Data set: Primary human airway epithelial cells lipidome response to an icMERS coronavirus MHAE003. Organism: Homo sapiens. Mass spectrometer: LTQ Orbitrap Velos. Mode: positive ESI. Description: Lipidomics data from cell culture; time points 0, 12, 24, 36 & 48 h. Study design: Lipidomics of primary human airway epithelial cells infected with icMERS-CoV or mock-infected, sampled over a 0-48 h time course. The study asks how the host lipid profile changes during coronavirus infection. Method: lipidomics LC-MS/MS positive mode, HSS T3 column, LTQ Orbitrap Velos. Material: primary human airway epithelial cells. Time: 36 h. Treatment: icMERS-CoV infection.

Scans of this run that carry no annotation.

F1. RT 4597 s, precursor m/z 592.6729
591.6624, int 70 | 592.2972, int 1 | 592.3420, int 1 | 592.3812, int 1 | 592.4293, int 1 | 592.4708, int 1 | 592.5157, int 1 | 592.6738, int 100 | 592.8636, int 1 | 592.9502, int 1

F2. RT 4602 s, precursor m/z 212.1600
100.1387, int 25 | 114.1160, int 17 | 126.1145, int 35 | 138.1824, int 21 | 140.1695, int 100 | 152.1888, int 47 | 154.1760, int 82 | 155.1973, int 96 | 170.1470, int 14 | 194.2048, int 81

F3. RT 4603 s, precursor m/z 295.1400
99.9073, int 11 | 128.0191, int 3 | 141.1787, int 5 | 211.2553, int 3 | 221.2715, int 4 | 254.3119, int 3 | 277.3345, int 100 | 278.3476, int 69 | 278.9820, int 5 | 280.0043, int 5

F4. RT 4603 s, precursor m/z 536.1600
149.0444, int 37 | 167.0550, int 12 | 281.0503, int 56 | 299.0609, int 100 | 320.9184, int 15 | 359.0273, int 15 | 415.0353, int 54 | 417.8558, int 43 | 451.8616, int 13 | 476.8688, int 99

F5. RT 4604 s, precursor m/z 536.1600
281.1793, int 19 | 418.0612, int 2 | 476.2152, int 7 | 477.1207, int 5 | 478.4687, int 2 | 503.2775, int 34 | 517.6836, int 6 | 519.2470, int 100 | 520.2095, int 2

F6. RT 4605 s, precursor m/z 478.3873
102.1276, int 9 | 263.9009, int 7 | 281.9084, int 5 | 304.9035, int 18 | 322.9138, int 37 | 359.8408, int 5 | 360.8375, int 41 | 418.8543, int 15 | 419.8514, int 100 | 437.8629, int 4

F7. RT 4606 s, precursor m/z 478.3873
393.4084, int 46 | 404.4893, int 27 | 415.4138, int 26 | 418.3453, int 55 | 420.3287, int 36 | 432.7542, int 14 | 433.4881, int 26 | 442.7299, int 22 | 459.8436, int 76 | 461.5624, int 100

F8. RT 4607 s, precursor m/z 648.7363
588.4539, int 35 | 630.7406, int 100 | 631.6309, int 70

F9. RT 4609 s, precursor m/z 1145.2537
621.5129, int 14 | 891.8441, int 19 | 892.8734, int 67 | 893.8625, int 31 | 918.1854, int 16 | 1052.0555, int 19 | 1060.5541, int 17 | 1087.5212, int 35 | 1127.2820, int 100 | 1128.1693, int 31

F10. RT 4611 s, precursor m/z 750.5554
361.3685, int 9 | 588.0072, int 8 | 626.8209, int 15 | 652.8079, int 9 | 665.4327, int 7 | 690.1212, int 10 | 707.7620, int 100 | 732.0946, int 8 | 732.8977, int 39 | 733.7946, int 19

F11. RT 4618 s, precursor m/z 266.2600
110.0538, int 8 | 122.9126, int 8 | 180.9803, int 100 | 181.9912, int 7 | 205.2272, int 21 | 209.9868, int 59 | 224.2816, int 21 | 238.2067, int 7

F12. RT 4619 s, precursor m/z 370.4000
195.1951, int 17 | 227.2474, int 19 | 285.2001, int 22 | 295.1696, int 16 | 296.3034, int 15 | 324.7374, int 17 | 326.3299, int 23 | 328.3641, int 37 | 329.2208, int 86 | 353.3049, int 100

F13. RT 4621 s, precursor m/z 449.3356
350.2923, int 85 | 361.3727, int 70 | 386.1647, int 40 | 387.4454, int 39 | 389.4713, int 80 | 391.4759, int 100 | 404.4293, int 44 | 407.3402, int 50 | 413.6663, int 69 | 433.3066, int 69

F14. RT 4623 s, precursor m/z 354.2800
103.1149, int 100 | 118.1448, int 36 | 175.1082, int 55 | 175.7959, int 4 | 294.3322, int 3 | 337.3381, int 30

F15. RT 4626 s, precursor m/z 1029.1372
899.5874, int 11 | 934.8176, int 11 | 944.0697, int 10 | 952.8147, int 14 | 969.3441, int 15 | 970.0054, int 33 | 992.4868, int 12 | 999.1387, int 23 | 1011.3304, int 100 | 1012.4156, int 69

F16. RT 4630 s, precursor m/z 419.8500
275.1787, int 100 | 276.1649, int 14 | 293.3305, int 17 | 359.2325, int 20 | 360.2914, int 21 | 377.3478, int 12 | 378.4225, int 9 | 401.4459, int 68 | 402.3912, int 56 | 403.3136, int 23

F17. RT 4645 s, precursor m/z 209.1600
125.1215, int 2 | 140.0322, int 4 | 149.0808, int 55 | 149.9005, int 7 | 152.1929, int 27 | 167.1642, int 38 | 168.1467, int 3 | 191.1648, int 100

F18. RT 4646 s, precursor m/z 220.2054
118.1471, int 5 | 159.1820, int 10 | 160.1792, int 100 | 161.2118, int 10 | 164.2112, int 58 | 177.1790, int 18 | 179.2038, int 8 | 192.1507, int 12 | 202.2133, int 76 | 203.2160, int 67

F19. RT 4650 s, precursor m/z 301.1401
135.1589, int 21 | 168.0515, int 17 | 189.2204, int 33 | 192.0351, int 18 | 241.2497, int 100 | 242.2289, int 41 | 245.3058, int 38 | 259.2400, int 42 | 269.2914, int 40 | 273.3150, int 39

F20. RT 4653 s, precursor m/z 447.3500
289.2094, int 100 | 290.1883, int 7 | 307.3591, int 27 | 389.3721, int 11 | 405.4059, int 4 | 417.3741, int 5 | 428.7111, int 5 | 430.4741, int 14 | 431.3396, int 27 | 439.1216, int 9

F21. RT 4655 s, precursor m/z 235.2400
121.1191, int 3 | 132.1525, int 44 | 138.1365, int 100 | 164.2063, int 3 | 165.0885, int 7 | 176.1389, int 5 | 191.0372, int 9 | 193.1450, int 56 | 193.9580, int 10

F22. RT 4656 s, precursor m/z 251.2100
123.1431, int 2 | 137.1776, int 3 | 154.2027, int 100 | 191.2211, int 13 | 192.1938, int 3 | 208.9648, int 5 | 234.2950, int 26

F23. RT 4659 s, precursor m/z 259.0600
113.0583, int 5 | 144.0651, int 11 | 174.0992, int 4 | 185.2158, int 100 | 198.1493, int 46 | 201.2358, int 16 | 217.9455, int 10 | 229.2898, int 32 | 241.2633, int 56 | 242.2687, int 35

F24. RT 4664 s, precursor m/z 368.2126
132.1496, int 100 | 266.2606, int 2 | 308.3810, int 8 | 309.3387, int 2 | 310.2846, int 6 | 326.3017, int 2 | 327.2817, int 2 | 351.3150, int 10

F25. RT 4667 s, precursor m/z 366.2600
123.1413, int 30 | 142.9665, int 26 | 216.2403, int 38 | 277.2484, int 31 | 278.1400, int 29 | 282.1363, int 26 | 308.2209, int 36 | 309.2678, int 95 | 347.7439, int 100 | 350.7239, int 36

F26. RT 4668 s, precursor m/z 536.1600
149.0446, int 37 | 167.0550, int 15 | 281.0506, int 50 | 299.0612, int 100 | 320.9185, int 11 | 344.9750, int 13 | 359.0275, int 14 | 415.0357, int 49 | 417.8562, int 30 | 476.8692, int 65

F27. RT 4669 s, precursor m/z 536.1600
281.1230, int 20 | 476.0627, int 4 | 477.0626, int 4 | 478.2124, int 2 | 502.4875, int 2 | 503.2878, int 31 | 517.6731, int 5 | 519.2237, int 100

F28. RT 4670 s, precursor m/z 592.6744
297.3333, int 1 | 592.6735, int 100

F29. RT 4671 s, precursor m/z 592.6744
507.4158, int 20 | 532.4860, int 36 | 534.5969, int 36 | 574.7505, int 93 | 575.6346, int 100

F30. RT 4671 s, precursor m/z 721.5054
170.1188, int 2 | 184.0728, int 100 | 185.0762, int 8 | 595.3318, int 2

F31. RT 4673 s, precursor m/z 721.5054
184.1333, int 62 | 580.8218, int 30 | 595.4907, int 53 | 636.4364, int 26 | 661.7307, int 35 | 663.1161, int 30 | 679.7761, int 23 | 702.9513, int 80 | 703.8982, int 100 | 704.9478, int 28

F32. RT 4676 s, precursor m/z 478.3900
361.2382, int 19 | 393.3770, int 14 | 394.2101, int 21 | 419.4041, int 24 | 420.3297, int 58 | 436.8317, int 28 | 442.6691, int 15 | 459.7077, int 40 | 461.4860, int 100 | 462.4928, int 19

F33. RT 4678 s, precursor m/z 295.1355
113.1504, int 3 | 141.1885, int 9 | 156.8561, int 3 | 195.1756, int 27 | 239.2704, int 11 | 241.7695, int 2 | 253.2804, int 7 | 277.3254, int 100 | 279.3213, int 8 | 285.9488, int 3

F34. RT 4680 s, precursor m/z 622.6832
510.5948, int 3 | 537.4937, int 5 | 562.7101, int 9 | 563.5589, int 6 | 564.7013, int 9 | 567.4854, int 3 | 577.7941, int 3 | 604.8382, int 100 | 605.7530, int 14

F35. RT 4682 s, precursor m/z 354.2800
103.1062, int 100 | 175.1404, int 54 | 175.9583, int 2 | 337.3571, int 33

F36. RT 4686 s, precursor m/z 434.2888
321.2012, int 30 | 323.1142, int 59 | 324.9835, int 22 | 335.4037, int 31 | 374.3839, int 45 | 375.4341, int 23 | 376.3647, int 51 | 377.2814, int 24 | 392.3984, int 22 | 417.5104, int 100

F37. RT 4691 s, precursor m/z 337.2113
179.1854, int 5 | 221.2391, int 5 | 249.2729, int 6 | 277.3481, int 13 | 279.2749, int 21 | 280.3455, int 9 | 294.3422, int 7 | 295.2225, int 10 | 301.3619, int 16 | 319.3644, int 100

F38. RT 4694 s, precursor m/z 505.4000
174.2195, int 7 | 281.2839, int 16 | 420.1869, int 8 | 421.2885, int 8 | 447.3679, int 16 | 463.3549, int 8 | 469.7189, int 16 | 487.5091, int 100 | 488.3680, int 26 | 497.2738, int 26

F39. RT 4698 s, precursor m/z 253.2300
138.1148, int 52 | 139.1824, int 15 | 154.1934, int 30 | 180.2209, int 50 | 195.2407, int 16 | 196.2343, int 76 | 197.2221, int 4 | 211.1392, int 8 | 235.2729, int 100 | 236.2687, int 43

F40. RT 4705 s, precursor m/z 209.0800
109.1451, int 3 | 149.0785, int 75 | 150.1122, int 6 | 151.1573, int 8 | 152.1618, int 28 | 153.1521, int 7 | 167.0031, int 45 | 168.1033, int 2 | 189.9760, int 3 | 191.1313, int 100

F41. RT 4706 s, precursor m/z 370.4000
285.2780, int 24 | 292.3348, int 20 | 310.3088, int 61 | 311.3575, int 33 | 312.3672, int 24 | 313.3754, int 21 | 326.4063, int 20 | 328.2266, int 17 | 329.1864, int 48 | 353.3936, int 100

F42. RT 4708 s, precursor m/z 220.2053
70.9991, int 15 | 112.9541, int 4 | 123.8410, int 5 | 125.0712, int 8 | 139.1382, int 16 | 158.9406, int 15 | 160.1601, int 100 | 161.1630, int 13 | 177.1688, int 17 | 182.0945, int 5

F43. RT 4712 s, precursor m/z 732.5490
184.1275, int 100 | 547.5536, int 13 | 591.7932, int 11 | 647.5344, int 9 | 672.1399, int 12 | 674.4861, int 14 | 696.9661, int 12 | 714.1022, int 19 | 714.9740, int 48 | 715.9221, int 56

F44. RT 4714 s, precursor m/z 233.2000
123.0856, int 16 | 149.1218, int 22 | 159.1906, int 12 | 173.0387, int 99 | 174.0234, int 11 | 191.2364, int 42 | 205.2256, int 65 | 216.2108, int 100 | 218.1150, int 9 | 218.9864, int 11

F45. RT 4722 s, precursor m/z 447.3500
99.1354, int 17 | 141.1484, int 66 | 235.1681, int 10 | 289.2190, int 100 | 307.2364, int 28 | 363.2418, int 7 | 387.2261, int 13 | 429.4404, int 26 | 430.3560, int 11 | 431.2312, int 47

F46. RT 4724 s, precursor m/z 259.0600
162.1830, int 100 | 185.1522, int 62 | 198.2534, int 15 | 199.2193, int 32 | 200.1507, int 24 | 215.2150, int 9 | 229.2165, int 33 | 230.1488, int 13 | 241.2392, int 61 | 242.2531, int 24

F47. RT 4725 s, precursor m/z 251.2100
125.0058, int 33 | 132.1709, int 33 | 151.1118, int 45 | 152.1826, int 63 | 155.1459, int 80 | 175.2084, int 100 | 176.0798, int 72 | 207.2064, int 34 | 215.2356, int 64 | 215.9109, int 42

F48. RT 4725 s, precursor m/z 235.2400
123.0956, int 5 | 138.8257, int 8 | 174.1980, int 8 | 176.1079, int 7 | 178.1879, int 100 | 179.0700, int 13 | 180.0013, int 3 | 192.9779, int 66 | 193.9437, int 7 | 207.2173, int 5

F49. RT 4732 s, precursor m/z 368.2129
132.1656, int 100 | 308.2928, int 3 | 349.3306, int 3 | 350.4076, int 15 | 351.4231, int 8

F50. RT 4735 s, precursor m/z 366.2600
120.8741, int 24 | 134.8516, int 28 | 154.1190, int 100 | 174.8491, int 21 | 268.2987, int 35 | 291.0120, int 22 | 348.2149, int 33 | 348.2839, int 28

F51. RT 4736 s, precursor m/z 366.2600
250.2172, int 12 | 281.2856, int 21 | 306.3591, int 33 | 307.3264, int 17 | 308.3392, int 23 | 309.3748, int 15 | 320.3331, int 12 | 324.3265, int 18 | 348.3356, int 100 | 349.4107, int 57

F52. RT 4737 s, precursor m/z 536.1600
149.0445, int 41 | 167.0550, int 14 | 281.0504, int 53 | 299.0610, int 100 | 320.9184, int 13 | 344.9752, int 15 | 359.0276, int 16 | 415.0354, int 51 | 417.8560, int 38 | 476.8691, int 68

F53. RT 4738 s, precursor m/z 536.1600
281.1769, int 20 | 476.1880, int 4 | 477.0358, int 4 | 503.2661, int 37 | 517.7407, int 6 | 519.2268, int 100 | 519.9103, int 5

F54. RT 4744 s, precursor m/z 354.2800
175.1775, int 100 | 176.0846, int 2 | 294.3632, int 3 | 335.7545, int 2 | 337.4055, int 57

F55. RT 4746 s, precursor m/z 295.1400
100.1149, int 7 | 181.2312, int 39 | 183.2242, int 18 | 221.1703, int 8 | 235.2786, int 16 | 237.2412, int 12 | 238.9935, int 6 | 253.2692, int 6 | 277.3419, int 100 | 278.3377, int 77

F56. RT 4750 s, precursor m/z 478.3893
102.1278, int 7 | 167.9935, int 3 | 263.9005, int 7 | 281.9127, int 5 | 304.9033, int 14 | 322.9141, int 32 | 359.8432, int 3 | 360.8379, int 36 | 418.8550, int 20 | 419.8513, int 100

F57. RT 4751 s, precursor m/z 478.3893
393.1258, int 27 | 394.2654, int 10 | 404.4347, int 10 | 418.3771, int 33 | 419.2303, int 30 | 420.2845, int 33 | 435.4503, int 11 | 442.5314, int 18 | 460.4765, int 100 | 461.4658, int 54

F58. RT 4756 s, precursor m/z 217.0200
102.1264, int 4 | 106.8823, int 3 | 115.1091, int 9 | 143.0749, int 4 | 155.2015, int 5 | 157.1715, int 100 | 158.1962, int 47 | 159.2065, int 8 | 173.1530, int 36 | 176.1871, int 44

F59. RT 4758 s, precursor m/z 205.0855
130.0063, int 22 | 146.1067, int 18 | 146.9794, int 32 | 148.1179, int 64 | 164.1925, int 43 | 177.1500, int 7 | 187.2255, int 100 | 195.9520, int 7 | 201.1635, int 32

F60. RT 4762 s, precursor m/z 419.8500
127.1636, int 62 | 275.2856, int 100 | 293.2878, int 31 | 335.3100, int 22 | 359.2755, int 39 | 360.2931, int 50 | 362.3851, int 23 | 376.3898, int 22 | 402.4626, int 91 | 403.3631, int 52
